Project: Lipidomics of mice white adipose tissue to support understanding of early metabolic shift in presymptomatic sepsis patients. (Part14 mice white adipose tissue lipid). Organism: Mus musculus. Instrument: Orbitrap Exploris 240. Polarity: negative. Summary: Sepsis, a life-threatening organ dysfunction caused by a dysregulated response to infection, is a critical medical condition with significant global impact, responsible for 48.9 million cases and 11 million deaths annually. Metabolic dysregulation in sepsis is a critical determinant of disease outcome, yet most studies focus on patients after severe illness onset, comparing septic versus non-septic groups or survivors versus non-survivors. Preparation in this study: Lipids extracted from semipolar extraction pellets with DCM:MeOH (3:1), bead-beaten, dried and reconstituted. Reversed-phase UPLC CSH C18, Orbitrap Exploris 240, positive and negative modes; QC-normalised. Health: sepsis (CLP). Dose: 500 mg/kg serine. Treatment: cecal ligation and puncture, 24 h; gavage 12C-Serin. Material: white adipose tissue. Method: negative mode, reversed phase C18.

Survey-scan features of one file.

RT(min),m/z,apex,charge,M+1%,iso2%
3.02,482.166,4.7e6,1,24,62
3.03,492.194,5.1e6,1,25,29
3.03,595.101,1.2e6,1,54,40
3.03,393.277,9.3e5,1,19,31
3.05,502.223,9.3e6,1,28,5
3.05,473.270,4.3e6,1,27,4
3.05,723.595,1.9e6,1,50,12
3.05,445.275,1.8e6,1,19,-
3.05,467.190,1.2e6,1,24,-
3.06,311.169,7.2e6,1,17,4
3.06,325.184,6.8e6,1,20,4
3.06,206.973,5.4e6,1,5,2
3.06,339.200,4.0e6,1,19,5
3.06,297.153,3.2e6,1,17,4
3.06,446.160,3.1e6,1,25,4
3.06,421.226,2.7e6,1,21,-
3.06,255.233,2.6e6,1,14,-
3.06,594.395,2.3e6,1,51,15
3.06,304.914,2.1e6,-,-,-
3.06,417.207,2.0e6,1,27,-
3.06,265.148,1.6e6,1,14,-
3.06,235.926,1.5e6,-,-,-
3.06,249.978,1.5e6,1,7,-
3.06,677.424,1.3e6,1,40,13
3.06,277.184,1.2e6,1,15,-
3.06,231.932,1.1e6,-,-,-
3.06,291.200,9.7e5,1,19,-
3.06,389.212,8.9e5,1,23,9
3.06,293.179,8.5e5,1,15,-
3.06,309.174,8.5e5,1,15,-
3.07,416.074,6.6e6,1,18,91
3.07,420.068,2.0e6,1,21,11
3.07,656.395,1.9e6,1,38,8
3.07,355.158,1.7e6,1,24,5
3.07,627.442,1.4e6,1,33,10
3.07,460.213,9.7e5,-,-,-
3.08,426.103,3.3e6,1,20,61
3.08,440.155,1.4e6,1,22,54
3.08,221.889,1.1e6,-,-,-
3.08,219.892,1.0e6,-,-,-
3.08,436.132,1.0e6,1,22,33
3.08,229.920,9.1e5,-,-,-
3.08,374.132,8.5e5,1,27,38
3.08,215.868,7.9e5,-,-,-
3.08,476.085,7.8e5,1,21,62
3.17,723.595,1.0e8,1,46,11
3.17,722.598,2.4e7,-,-,-
3.17,311.169,1.4e7,1,18,4
3.17,339.200,7.7e6,1,19,4
3.17,297.153,5.2e6,1,16,5
3.17,202.079,3.4e6,1,8,-
3.17,639.556,2.5e6,1,39,10
3.17,393.277,2.3e6,1,23,38
3.17,291.200,2.2e6,1,15,-
3.17,843.489,2.1e6,1,34,42
3.17,841.489,1.7e6,1,79,-
3.17,293.179,1.5e6,1,14,-
3.17,840.489,1.5e6,-,-,-
3.17,403.306,1.2e6,1,30,-
3.17,203.087,1.2e6,-,-,-
3.17,353.200,1.1e6,1,18,-
3.17,309.174,1.1e6,1,19,-
3.17,1470.182,9.1e5,1,87,53
3.17,1081.904,8.7e5,1,61,-
3.18,325.184,1.4e7,1,21,4
3.18,281.249,1.3e7,1,17,2
3.18,421.226,4.2e6,1,23,4
3.18,473.270,3.8e6,1,27,5
3.18,502.223,3.4e6,1,27,6
3.18,791.582,3.2e6,1,44,12
3.18,265.148,2.3e6,1,14,-
3.18,277.184,2.1e6,1,12,-
3.18,231.932,1.3e6,-,-,-
3.18,305.215,1.3e6,1,21,-
3.18,472.176,1.2e6,1,26,-
3.18,837.490,1.1e6,1,49,70
3.18,443.223,8.6e5,1,25,-
3.18,790.586,8.4e5,-,-,-
3.18,242.943,7.7e5,-,-,-
3.19,381.174,1.9e6,1,32,-
3.19,671.098,1.0e6,1,57,46
3.19,709.520,7.8e5,1,58,-
3.19,738.473,7.8e5,1,43,-
3.21,518.142,1.3e6,1,32,97
3.22,442.090,4.5e6,1,19,90
3.22,641.107,2.2e6,1,55,37
3.22,492.194,1.8e6,-,-,-
3.22,452.119,1.5e6,1,20,59
3.23,482.166,4.6e6,1,24,61
3.25,373.045,1.0e6,1,23,20
3.26,521.082,1.3e7,1,47,31
3.26,611.133,4.7e6,1,54,40
3.26,581.140,4.2e6,1,52,34
3.26,657.137,1.4e6,1,53,47
3.27,535.135,4.3e6,1,47,33
3.27,647.109,1.2e6,1,55,50
3.27,725.125,1.0e6,1,51,43
3.28,445.084,4.4e7,1,44,25
3.28,670.028,2.8e6,1,51,60
3.28,680.057,2.8e6,1,55,36
3.28,571.111,2.7e6,1,49,64
3.28,651.102,2.0e6,1,56,35
3.28,449.079,1.0e6,1,22,-
3.31,223.028,1.4e6,-,-,-
3.35,206.973,5.0e6,-,-,-
3.35,210.950,8.0e5,-,-,-
3.36,489.324,1.8e6,1,27,-
3.36,219.845,1.2e6,-,-,-
3.36,468.106,9.8e5,1,19,88
3.36,221.842,8.6e5,-,-,-
3.37,717.105,3.5e6,1,61,52
3.37,671.099,2.5e6,1,58,46
3.40,657.138,2.8e6,1,57,42
3.46,586.169,1.5e6,1,30,96
3.48,521.082,1.3e7,1,48,32
3.48,725.125,5.5e6,1,56,19
3.48,746.025,5.1e6,1,59,73
3.48,611.133,3.8e6,1,58,43
3.48,756.054,3.2e6,1,56,43
3.48,727.101,3.1e6,1,65,54
3.48,735.996,2.1e6,1,56,105
3.48,647.109,1.6e6,1,57,73
3.48,674.128,1.4e6,1,52,41
3.48,202.079,1.3e6,1,11,-
3.48,739.992,8.3e5,1,45,18
3.48,567.088,7.9e5,1,49,31
3.51,612.183,9.0e5,1,34,92
3.53,430.090,7.8e5,1,21,91
3.54,671.099,1.8e6,1,66,46
3.74,810.034,7.2e6,-,-,-
3.74,808.037,6.5e6,-,-,-
3.77,729.177,2.8e7,1,68,51
3.77,313.078,1.5e7,1,23,12
3.77,239.060,1.0e7,-,-,-
3.77,387.097,6.7e6,1,36,20
3.77,719.149,4.5e6,1,63,85
3.77,223.028,4.2e6,-,-,-
3.77,202.079,2.4e6,1,14,-
3.77,1420.264,2.1e6,1,134,-
3.77,240.059,1.4e6,-,-,-
3.77,297.047,1.4e6,-,-,-
3.77,755.174,1.3e6,1,57,48
3.77,241.056,1.1e6,-,-,-
3.77,203.087,8.1e5,-,-,-
3.78,799.141,1.3e7,1,71,52
3.78,828.094,3.4e6,1,77,57
3.78,1456.240,1.4e6,1,135,-
3.79,818.065,6.7e6,1,73,84
3.79,519.103,1.9e6,1,43,34
3.80,811.034,4.6e6,1,70,34
3.80,809.037,4.6e6,-,-,-
3.80,846.011,1.1e6,1,63,63
3.82,744.047,1.2e6,1,63,73
4.01,580.181,8.5e5,1,32,61
4.05,444.106,4.1e6,1,21,90
4.05,454.134,2.2e6,1,23,65
4.06,595.101,5.9e6,1,58,41
4.06,383.189,1.3e6,1,39,6
4.06,448.099,1.2e6,1,23,9
4.06,468.186,1.0e6,1,24,56
4.06,402.163,8.0e5,1,21,35
4.11,655.159,9.2e5,1,59,47
4.13,325.184,1.1e6,1,17,4
4.13,311.169,9.9e5,1,21,5
4.13,490.179,8.6e5,1,29,36
4.14,206.973,2.9e6,1,5,2
4.14,470.121,1.9e6,1,24,95
4.14,480.150,1.8e6,1,30,65
4.14,223.028,1.4e6,-,-,-
4.14,510.197,9.6e5,1,26,60
4.36,671.099,1.1e6,1,56,45
4.38,916.007,1.2e6,1,59,45
4.38,914.009,1.0e6,-,-,-
4.43,743.139,2.5e6,1,70,55
4.46,755.961,1.4e6,1,57,59
4.46,753.964,1.1e6,1,61,-
4.47,763.992,4.1e6,1,64,107
4.47,755.096,3.5e6,1,57,41
4.47,774.021,2.6e6,1,63,74
4.47,767.988,1.8e6,1,42,20
4.47,784.049,7.6e5,1,55,41
4.54,564.344,1.1e6,1,36,8
4.76,882.055,6.1e6,1,72,-
4.76,920.029,1.0e6,1,68,-
4.77,887.051,1.8e6,-,-,-
4.78,202.079,2.6e6,1,10,-
4.79,803.196,3.3e7,1,73,61
4.79,239.060,2.6e7,-,-,-
4.79,873.159,1.1e7,1,77,59
4.79,223.028,9.7e6,-,-,-
4.79,313.078,5.3e6,1,21,13
4.79,793.167,4.5e6,1,70,94
4.79,240.059,3.5e6,1,8,6
4.79,895.082,3.3e6,1,62,29
4.79,387.097,3.1e6,1,27,17
4.79,241.056,2.5e6,-,-,-
4.79,820.186,1.3e6,1,71,57
4.79,829.193,1.2e6,1,71,56
4.79,224.027,1.1e6,-,-,-
4.79,225.025,1.0e6,-,-,-
